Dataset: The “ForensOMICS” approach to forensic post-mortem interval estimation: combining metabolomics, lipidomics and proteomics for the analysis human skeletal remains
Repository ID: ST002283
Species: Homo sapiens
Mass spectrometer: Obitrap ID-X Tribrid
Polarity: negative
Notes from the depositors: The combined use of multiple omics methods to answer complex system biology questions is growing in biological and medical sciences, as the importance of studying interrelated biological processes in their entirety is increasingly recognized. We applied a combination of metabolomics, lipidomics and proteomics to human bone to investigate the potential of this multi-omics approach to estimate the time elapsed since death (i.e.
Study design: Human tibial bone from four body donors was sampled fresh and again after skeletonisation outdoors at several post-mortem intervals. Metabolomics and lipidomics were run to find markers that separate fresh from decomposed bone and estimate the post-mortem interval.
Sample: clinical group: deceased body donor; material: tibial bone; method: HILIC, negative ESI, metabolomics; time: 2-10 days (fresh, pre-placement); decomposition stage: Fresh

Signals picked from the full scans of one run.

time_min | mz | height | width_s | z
5.78 | 812.593 | 4.6e4 | 26 | -
5.78 | 791.563 | 4.3e4 | 20 | -
5.79 | 850.640 | 7.2e4 | 7 | -
5.79 | 921.663 | 7.1e4 | 12 | -
5.79 | 846.579 | 4.4e4 | 14 | -
5.82 | 841.614 | 1.8e5 | 9 | 1
5.82 | 780.567 | 1.1e5 | 17 | -
5.82 | 865.600 | 7.2e4 | 70 | -
5.82 | 829.584 | 4.3e4 | 19 | -
5.82 | 1048.733 | 4.2e4 | 22 | -
5.83 | 781.579 | 1.8e5 | 7 | -
5.83 | 835.531 | 1.0e5 | 6 | 1
5.83 | 731.544 | 8.4e4 | 20 | -
5.83 | 804.568 | 4.0e4 | 13 | -
5.85 | 957.663 | 5.9e4 | 24 | 1
5.85 | 872.607 | 5.2e4 | 23 | -
5.89 | 805.580 | 2.2e5 | 9 | 1
5.89 | 897.626 | 1.2e5 | 24 | 1
5.89 | 883.596 | 4.5e4 | 9 | -
5.89 | 574.284 | 4.1e4 | 6 | -
5.90 | 651.482 | 1.3e5 | 8 | -
5.90 | 869.522 | 8.4e4 | 6 | 1
5.90 | 765.459 | 4.2e4 | 10 | -
5.90 | 801.535 | 2.1e5 | 6 | 1
5.90 | 836.627 | 1.0e5 | 14 | -
5.90 | 641.453 | 4.7e4 | 9 | -
5.90 | 892.616 | 4.6e4 | 5 | -
5.90 | 773.555 | 4.5e4 | 12 | -
5.90 | 684.338 | 4.5e4 | 35 | -
5.91 | 855.616 | 2.1e5 | 10 | 1
5.91 | 643.441 | 2.1e5 | 5 | 1
5.91 | 833.649 | 7.5e4 | 16 | 1
5.91 | 545.313 | 4.9e4 | 18 | -
5.92 | 661.479 | 1.1e5 | 7 | -
5.92 | 737.554 | 1.0e5 | 10 | -
5.92 | 668.472 | 8.3e4 | 12 | -
5.92 | 652.485 | 5.6e4 | 7 | -
5.92 | 894.634 | 4.1e4 | 24 | -
5.93 | 739.571 | 1.6e5 | 12 | -
5.93 | 831.596 | 1.3e5 | 17 | -
5.93 | 645.485 | 1.2e5 | 6 | 1
5.93 | 939.709 | 1.2e5 | 26 | -
5.93 | 819.596 | 1.1e5 | 27 | 1
5.93 | 725.554 | 5.2e4 | 8 | -
5.93 | 746.552 | 5.0e4 | 6 | -
5.93 | 769.490 | 4.6e4 | 6 | -
5.95 | 969.680 | 1.6e5 | 49 | 1
5.96 | 729.529 | 1.3e5 | 7 | 1
5.96 | 1039.724 | 1.2e5 | 32 | 1
5.96 | 1014.709 | 1.2e5 | 57 | -
5.96 | 745.548 | 1.0e5 | 8 | -
5.96 | 761.554 | 9.7e4 | 18 | -
5.96 | 667.469 | 8.1e4 | 9 | -
5.96 | 832.599 | 7.6e4 | 20 | -
5.96 | 940.713 | 7.1e4 | 22 | -
5.96 | 740.574 | 6.7e4 | 11 | -
5.96 | 1031.701 | 4.8e4 | 10 | -
5.96 | 750.558 | 4.5e4 | 30 | -
5.97 | 639.482 | 1.5e5 | 6 | 1
5.97 | 683.311 | 4.1e4 | 29 | -
5.98 | 881.631 | 1.6e5 | 27 | 1
5.98 | 694.488 | 1.4e5 | 8 | 1
5.98 | 747.563 | 7.2e4 | 5 | -
5.98 | 845.611 | 7.1e4 | 28 | -
5.98 | 791.474 | 6.9e4 | 6 | 1
5.98 | 1044.699 | 4.4e4 | 45 | -
5.99 | 753.583 | 9.9e4 | 9 | 1
5.99 | 1065.700 | 6.0e4 | 27 | 1
5.99 | 858.616 | 4.5e4 | 10 | -
6.00 | 1050.709 | 5.0e4 | 24 | -
6.02 | 600.299 | 1.0e5 | 6 | 1
6.02 | 857.615 | 8.6e4 | 10 | -
6.02 | 795.506 | 5.9e4 | 8 | 1
6.03 | 683.535 | 9.6e4 | 9 | -
6.03 | 759.565 | 7.0e4 | 7 | -
6.03 | 715.517 | 6.4e4 | 22 | -
6.03 | 783.597 | 6.3e4 | 8 | -
6.04 | 692.538 | 4.6e4 | 13 | -
6.05 | 879.616 | 1.7e5 | 20 | 1
6.05 | 1013.706 | 1.7e5 | 68 | -
6.05 | 861.642 | 1.0e5 | 5 | 1
6.05 | 905.631 | 8.9e4 | 58 | 1
6.05 | 611.465 | 7.6e4 | 6 | 1
6.05 | 835.588 | 5.7e4 | 9 | -
6.05 | 846.613 | 4.6e4 | 32 | -
6.05 | 1032.734 | 4.1e4 | 26 | -
6.06 | 775.570 | 1.2e5 | 15 | 1
6.06 | 831.547 | 9.0e4 | 6 | 1
6.06 | 726.384 | 7.1e4 | 74 | -
6.06 | 895.647 | 6.3e4 | 34 | -
6.06 | 919.647 | 5.9e4 | 27 | -
6.06 | 760.568 | 4.2e4 | 7 | -
6.06 | 913.616 | 4.2e4 | 53 | -
6.07 | 826.610 | 7.6e4 | 21 | -
6.07 | 747.539 | 4.3e4 | 5 | 1
6.08 | 810.615 | 1.0e5 | 8 | -
6.08 | 667.512 | 1.0e5 | 6 | 1
6.08 | 1091.720 | 6.5e4 | 23 | 1
6.08 | 588.474 | 6.3e4 | 8 | -
6.09 | 824.630 | 1.0e5 | 14 | -
6.09 | 861.547 | 4.4e4 | 5 | -
6.10 | 836.592 | 4.3e4 | 10 | -
6.11 | 598.503 | 1.9e5 | 8 | 1
6.11 | 1136.652 | 4.4e4 | 6 | -
6.12 | 809.611 | 2.0e5 | 8 | -
6.12 | 921.663 | 1.9e5 | 10 | 1
6.12 | 1075.723 | 8.0e4 | 19 | 1
6.12 | 712.480 | 6.3e4 | 9 | 1
6.12 | 615.494 | 6.3e4 | 7 | -
6.12 | 922.611 | 5.8e4 | 7 | 1
6.12 | 467.445 | 5.6e4 | 6 | -
6.12 | 662.483 | 4.5e4 | 10 | -
6.12 | 1071.688 | 3.9e4 | 4 | -
6.13 | 823.626 | 1.8e5 | 16 | -
6.13 | 688.498 | 1.6e5 | 22 | -
6.13 | 1012.693 | 1.3e5 | 38 | -
6.13 | 772.374 | 1.0e5 | 106 | -
6.13 | 1049.706 | 6.6e4 | 23 | -
6.13 | 802.588 | 6.3e4 | 6 | -
6.13 | 843.622 | 5.9e4 | 6 | 1
6.13 | 891.616 | 5.5e4 | 16 | -
6.13 | 785.485 | 5.4e4 | 7 | 1
6.13 | 984.682 | 4.3e4 | 48 | -
6.13 | 1020.701 | 1.6e5 | 77 | -
6.13 | 825.605 | 1.1e5 | 25 | -
6.13 | 639.482 | 8.9e4 | 6 | 1
6.13 | 945.665 | 7.7e4 | 33 | -
6.13 | 827.580 | 4.2e4 | 4 | -
6.14 | 968.221 | 1.0e5 | 5 | 1
6.14 | 845.573 | 7.4e4 | 7 | 1
6.14 | 797.611 | 4.5e4 | 9 | -
6.14 | 1065.207 | 4.0e4 | 4 | 1
6.15 | 943.200 | 8.5e4 | 5 | 1
6.15 | 941.201 | 7.2e4 | 5 | 1
6.18 | 787.571 | 8.6e4 | 10 | 1
6.18 | 859.588 | 6.4e4 | 26 | -
6.18 | 735.540 | 5.0e4 | 7 | 1
6.18 | 1031.699 | 4.8e4 | 8 | -
6.19 | 714.514 | 1.4e5 | 11 | -
6.19 | 689.497 | 6.5e4 | 22 | -
6.19 | 821.573 | 6.4e4 | 14 | -
6.19 | 986.683 | 5.5e4 | 10 | -
6.21 | 840.625 | 1.2e5 | 30 | -
6.21 | 951.671 | 1.2e5 | 34 | 1
6.21 | 596.487 | 4.2e4 | 5 | -
6.22 | 687.495 | 2.0e5 | 11 | -
6.22 | 540.461 | 1.4e5 | 5 | 1
6.22 | 705.528 | 1.3e5 | 15 | 1
6.22 | 723.539 | 8.5e4 | 10 | 1
6.22 | 876.624 | 8.3e4 | 29 | -
6.22 | 811.500 | 7.2e4 | 20 | 1
6.22 | 797.575 | 6.2e4 | 44 | 1
6.22 | 725.554 | 4.9e4 | 7 | -
6.22 | 892.616 | 4.9e4 | 24 | -
6.22 | 530.433 | 4.8e4 | 4 | -
6.22 | 920.650 | 4.4e4 | 28 | -
6.22 | 1094.682 | 4.2e4 | 11 | -
6.22 | 1057.713 | 4.2e4 | 17 | -
6.23 | 869.631 | 5.1e4 | 35 | 1
6.23 | 482.331 | 4.1e4 | 61 | -
6.23 | 1034.715 | 4.1e4 | 8 | -
6.23 | 807.558 | 3.9e4 | 7 | 1
6.24 | 1119.697 | 4.5e4 | 26 | -
6.24 | 872.595 | 4.3e4 | 13 | -
6.25 | 875.621 | 1.4e5 | 23 | -
6.25 | 825.734 | 4.0e4 | 5 | -
6.27 | 769.489 | 5.9e4 | 9 | -
6.27 | 560.347 | 5.2e4 | 30 | -
6.28 | 947.678 | 2.2e5 | 18 | 1
6.28 | 645.484 | 1.8e5 | 8 | 1
6.28 | 753.585 | 1.7e5 | 6 | 1
6.28 | 873.605 | 1.0e5 | 17 | -
6.28 | 801.586 | 9.0e4 | 16 | -
6.28 | 737.554 | 7.3e4 | 11 | -
6.28 | 862.608 | 5.6e4 | 13 | -
6.28 | 1046.715 | 5.3e4 | 15 | -
6.28 | 1048.691 | 4.6e4 | 9 | -
6.28 | 1059.729 | 4.4e4 | 22 | 1
6.28 | 601.409 | 4.1e4 | 5 | -
6.28 | 417.284 | 4.0e4 | 50 | -
6.28 | 907.648 | 2.1e5 | 11 | 1
6.28 | 765.549 | 7.2e4 | 7 | 1
6.28 | 735.564 | 6.4e4 | 6 | -
6.28 | 1073.708 | 5.9e4 | 19 | -
6.28 | 946.666 | 5.2e4 | 21 | -
6.29 | 643.469 | 5.9e4 | 11 | -
6.29 | 767.474 | 4.0e4 | 8 | -
6.30 | 706.597 | 1.3e5 | 7 | 1
6.30 | 813.606 | 1.2e5 | 25 | 1
6.30 | 1090.706 | 5.0e4 | 9 | -
6.31 | 850.608 | 1.4e5 | 27 | -
6.31 | 1074.711 | 4.7e4 | 13 | -
6.31 | 696.568 | 4.5e4 | 11 | -
6.32 | 974.698 | 1.2e5 | 11 | -
6.32 | 752.574 | 7.7e4 | 7 | -
6.32 | 759.500 | 3.9e4 | 3 | -
6.33 | 832.635 | 1.0e5 | 8 | -
6.34 | 839.621 | 2.0e5 | 33 | -
6.34 | 861.643 | 1.8e5 | 7 | 1
6.34 | 767.565 | 1.8e5 | 7 | 1
6.34 | 847.588 | 9.3e4 | 24 | 1
6.34 | 1033.711 | 6.1e4 | 21 | 1
6.34 | 1089.703 | 5.9e4 | 25 | -
6.34 | 1063.685 | 5.2e4 | 23 | -
6.34 | 786.526 | 5.2e4 | 8 | -
6.34 | 983.677 | 5.0e4 | 46 | -
6.34 | 827.603 | 4.8e4 | 7 | -
6.34 | 674.502 | 4.4e4 | 6 | -
6.34 | 561.302 | 4.1e4 | 17 | -
6.34 | 362.939 | 4.0e4 | 64 | -
6.34 | 650.367 | 4.0e4 | 94 | -
6.35 | 823.590 | 1.6e5 | 33 | 1
6.35 | 795.505 | 7.0e4 | 7 | 1
6.35 | 486.415 | 4.2e4 | 5 | -
6.36 | 727.534 | 1.0e5 | 6 | 1
6.36 | 865.637 | 1.0e5 | 29 | -
6.37 | 849.605 | 2.4e5 | 31 | -
6.37 | 974.599 | 1.2e5 | 5 | 1
6.37 | 670.488 | 9.7e4 | 10 | -
6.37 | 696.503 | 8.7e4 | 6 | -
6.37 | 669.485 | 5.7e4 | 6 | -
6.37 | 566.476 | 4.1e4 | 8 | -
6.38 | 781.580 | 2.0e5 | 7 | 1
6.38 | 761.554 | 1.3e5 | 6 | 1
6.38 | 1042.585 | 4.6e4 | 4 | -
6.39 | 794.582 | 4.4e4 | 24 | -
6.39 | 1067.715 | 4.3e4 | 12 | -
6.39 | 695.535 | 4.0e4 | 5 | -
6.41 | 837.606 | 1.3e5 | 61 | -
6.41 | 596.487 | 7.4e4 | 6 | 1
6.42 | 868.518 | 4.4e4 | 6 | -
6.43 | 819.592 | 4.2e4 | 5 | -
6.44 | 753.376 | 1.7e5 | 6 | -
6.44 | 764.552 | 1.7e5 | 6 | -
6.44 | 741.817 | 1.6e5 | 6 | -
6.44 | 1173.757 | 1.5e5 | 3 | 1
6.44 | 787.571 | 1.2e5 | 9 | 1
6.44 | 934.666 | 1.1e5 | 25 | -
6.44 | 952.527 | 8.7e4 | 9 | -
6.44 | 754.391 | 8.5e4 | 6 | -
6.44 | 773.554 | 8.0e4 | 6 | -
6.44 | 607.492 | 7.8e4 | 5 | 1
6.44 | 742.808 | 7.2e4 | 6 | -
6.44 | 1013.493 | 6.1e4 | 9 | -
6.44 | 890.639 | 5.4e4 | 31 | -
6.44 | 930.533 | 4.6e4 | 4 | -
6.44 | 871.614 | 4.6e4 | 7 | -
6.44 | 583.212 | 4.2e4 | 11 | -
6.44 | 700.443 | 3.9e4 | 9 | -
6.44 | 1029.718 | 1.7e5 | 71 | -
6.44 | 861.542 | 1.3e5 | 7 | 1
6.44 | 797.612 | 1.1e5 | 13 | 1
6.44 | 747.322 | 8.0e4 | 3 | 2
6.44 | 867.514 | 7.0e4 | 8 | -
6.44 | 1041.738 | 6.6e4 | 32 | -
6.45 | 805.522 | 1.9e5 | 8 | 1
6.45 | 720.547 | 1.7e5 | 8 | 1
6.45 | 783.595 | 1.3e5 | 6 | 1
6.45 | 1027.702 | 9.2e4 | 31 | 1
6.45 | 867.653 | 5.3e4 | 12 | -
6.46 | 831.523 | 5.5e4 | 7 | -
6.47 | 945.507 | 1.6e5 | 9 | 1
6.47 | 951.524 | 1.5e5 | 10 | -
6.47 | 895.493 | 4.4e4 | 6 | -
6.48 | 929.529 | 4.5e4 | 8 | -
6.49 | 860.630 | 1.5e5 | 8 | -
6.49 | 832.538 | 7.2e4 | 8 | -
6.49 | 600.373 | 7.1e4 | 41 | -
6.49 | 873.509 | 6.8e4 | 9 | -
6.49 | 535.384 | 4.0e4 | 22 | -
6.50 | 1175.771 | 1.1e5 | 6 | 1
6.50 | 821.574 | 8.6e4 | 6 | 1
6.50 | 1019.511 | 8.0e4 | 5 | 1
6.50 | 439.352 | 4.7e4 | 76 | -
6.50 | 612.389 | 4.1e4 | 18 | -
6.52 | 633.508 | 1.3e5 | 5 | -
6.52 | 559.344 | 1.2e5 | 37 | -
6.52 | 863.621 | 1.2e5 | 42 | 1
6.52 | 844.528 | 8.0e4 | 6 | 1
6.52 | 886.607 | 6.9e4 | 5 | -
6.52 | 618.351 | 6.1e4 | 20 | -
6.52 | 1067.714 | 5.5e4 | 15 | -
6.52 | 721.523 | 4.1e4 | 5 | -
6.53 | 760.555 | 6.8e4 | 5 | -
6.54 | 1042.741 | 5.0e4 | 31 | -
6.55 | 933.663 | 1.5e5 | 25 | -
6.55 | 659.511 | 8.6e4 | 6 | 1
6.55 | 727.533 | 5.7e4 | 6 | -
6.55 | 634.511 | 5.2e4 | 5 | -
6.55 | 1065.775 | 4.6e4 | 20 | -
6.56 | 737.555 | 1.3e5 | 8 | 1
6.56 | 885.604 | 9.9e4 | 9 | -
6.56 | 877.597 | 6.7e4 | 6 | -
6.56 | 753.512 | 5.3e4 | 7 | 1
6.56 | 885.646 | 4.3e4 | 23 | -
6.57 | 545.492 | 2.2e5 | 6 | 1
6.57 | 985.742 | 1.7e5 | 17 | 1
6.57 | 1016.726 | 9.4e4 | 34 | -
6.57 | 606.322 | 6.9e4 | 48 | -
6.57 | 813.590 | 6.8e4 | 5 | -
6.57 | 1040.723 | 5.7e4 | 6 | -
6.57 | 781.609 | 5.2e4 | 6 | -
6.57 | 768.568 | 5.0e4 | 6 | -
6.57 | 725.609 | 4.9e4 | 8 | -
6.57 | 1068.719 | 4.5e4 | 10 | -
6.57 | 1038.702 | 4.0e4 | 8 | -
6.58 | 841.566 | 1.1e5 | 8 | 1
6.58 | 725.518 | 1.1e5 | 6 | 1
6.58 | 671.500 | 5.5e4 | 7 | 1
6.58 | 871.604 | 4.3e4 | 3 | -
6.60 | 1051.720 | 8.8e4 | 18 | 1
6.60 | 767.564 | 6.0e4 | 9 | -
6.61 | 864.654 | 2.2e5 | 6 | -
6.61 | 903.615 | 1.2e5 | 5 | 1
6.61 | 577.445 | 8.6e4 | 6 | -
6.61 | 724.607 | 6.4e4 | 6 | -
6.61 | 1093.735 | 5.0e4 | 18 | -
6.61 | 911.620 | 5.0e4 | 10 | -
6.61 | 791.565 | 4.8e4 | 9 | -
6.62 | 1015.719 | 1.2e5 | 68 | -
6.62 | 1030.721 | 1.1e5 | 44 | -
6.62 | 623.450 | 6.4e4 | 5 | 1
6.62 | 1175.904 | 5.0e4 | 5 | -
6.62 | 697.408 | 4.8e4 | 38 | -
6.62 | 676.390 | 4.8e4 | 34 | -
6.62 | 799.572 | 4.3e4 | 14 | -
6.63 | 805.578 | 1.6e5 | 16 | 1
6.63 | 751.533 | 1.0e5 | 6 | -
6.63 | 775.531 | 1.0e5 | 8 | -
6.63 | 773.376 | 7.0e4 | 12 | -
6.63 | 1048.733 | 5.9e4 | 28 | -
6.63 | 452.311 | 5.0e4 | 55 | -
6.64 | 773.516 | 8.2e4 | 6 | 1
6.64 | 793.581 | 7.0e4 | 12 | -
6.64 | 929.630 | 5.3e4 | 8 | -
6.64 | 1097.708 | 4.0e4 | 13 | -
6.65 | 669.485 | 4.1e4 | 9 | -
6.65 | 1043.745 | 3.9e4 | 3 | -
6.66 | 1077.738 | 8.3e4 | 12 | 1
6.66 | 1028.757 | 4.4e4 | 6 | -
6.67 | 890.673 | 1.4e5 | 7 | -
6.67 | 831.595 | 6.7e4 | 8 | -
6.67 | 491.248 | 4.5e4 | 7 | -
6.67 | 752.537 | 4.4e4 | 11 | -
6.67 | 893.629 | 4.4e4 | 17 | -
6.67 | 702.542 | 4.2e4 | 5 | -
6.67 | 843.516 | 4.1e4 | 7 | -
6.67 | 976.669 | 4.0e4 | 11 | -
6.68 | 865.640 | 1.0e5 | 14 | -
6.68 | 889.675 | 8.9e4 | 9 | -
6.68 | 730.328 | 5.6e4 | 13 | -
6.68 | 750.559 | 4.7e4 | 8 | -
6.68 | 466.300 | 4.5e4 | 36 | -
6.68 | 832.633 | 1.8e5 | 13 | -
6.68 | 772.374 | 1.0e5 | 15 | -
6.68 | 753.586 | 9.1e4 | 11 | 1
6.68 | 1012.764 | 4.4e4 | 14 | -
6.69 | 1125.890 | 8.4e4 | 5 | 1
6.69 | 916.693 | 8.2e4 | 13 | -
6.69 | 923.676 | 7.8e4 | 12 | -
6.69 | 918.672 | 6.7e4 | 13 | -
6.69 | 779.528 | 5.4e4 | 9 | 1
6.69 | 1039.758 | 5.1e4 | 7 | -
6.69 | 894.632 | 4.5e4 | 5 | -
6.69 | 1066.705 | 4.0e4 | 14 | -
6.70 | 861.603 | 1.1e5 | 9 | -
6.70 | 811.624 | 7.8e4 | 14 | 1
6.71 | 779.564 | 2.3e5 | 10 | 1
6.71 | 1049.707 | 7.2e4 | 21 | 1
6.71 | 875.581 | 5.3e4 | 8 | -
6.71 | 811.588 | 4.7e4 | 23 | -
6.72 | 938.532 | 1.2e5 | 5 | 1
6.72 | 527.288 | 6.8e4 | 74 | -
6.72 | 924.680 | 6.5e4 | 9 | -
6.72 | 633.341 | 6.2e4 | 21 | -
6.72 | 902.641 | 5.3e4 | 9 | -
6.72 | 932.514 | 5.1e4 | 5 | -
6.72 | 873.644 | 5.0e4 | 7 | -
6.72 | 819.595 | 4.6e4 | 10 | -
6.72 | 776.577 | 3.9e4 | 15 | -
6.72 | 869.534 | 3.9e4 | 7 | -
6.73 | 972.702 | 1.3e5 | 20 | -
6.73 | 792.529 | 6.1e4 | 6 | -
6.73 | 599.327 | 5.0e4 | 51 | -
6.74 | 801.546 | 1.2e5 | 13 | -
6.74 | 1037.745 | 6.8e4 | 20 | -
6.74 | 864.623 | 6.1e4 | 12 | -
6.74 | 508.471 | 5.3e4 | 4 | -
6.74 | 1057.754 | 4.9e4 | 4 | -
6.75 | 1055.742 | 4.7e4 | 20 | -
6.75 | 1016.715 | 4.4e4 | 6 | -
6.76 | 698.583 | 5.2e4 | 7 | 1
6.76 | 666.459 | 5.1e4 | 4 | -
6.77 | 959.679 | 1.9e5 | 28 | 1
6.77 | 593.488 | 1.5e5 | 6 | 1
6.77 | 708.612 | 1.5e5 | 8 | 1
6.77 | 858.644 | 1.0e5 | 7 | -
6.77 | 847.587 | 9.9e4 | 5 | -
6.77 | 901.638 | 7.4e4 | 22 | -
6.77 | 1065.702 | 7.2e4 | 17 | -
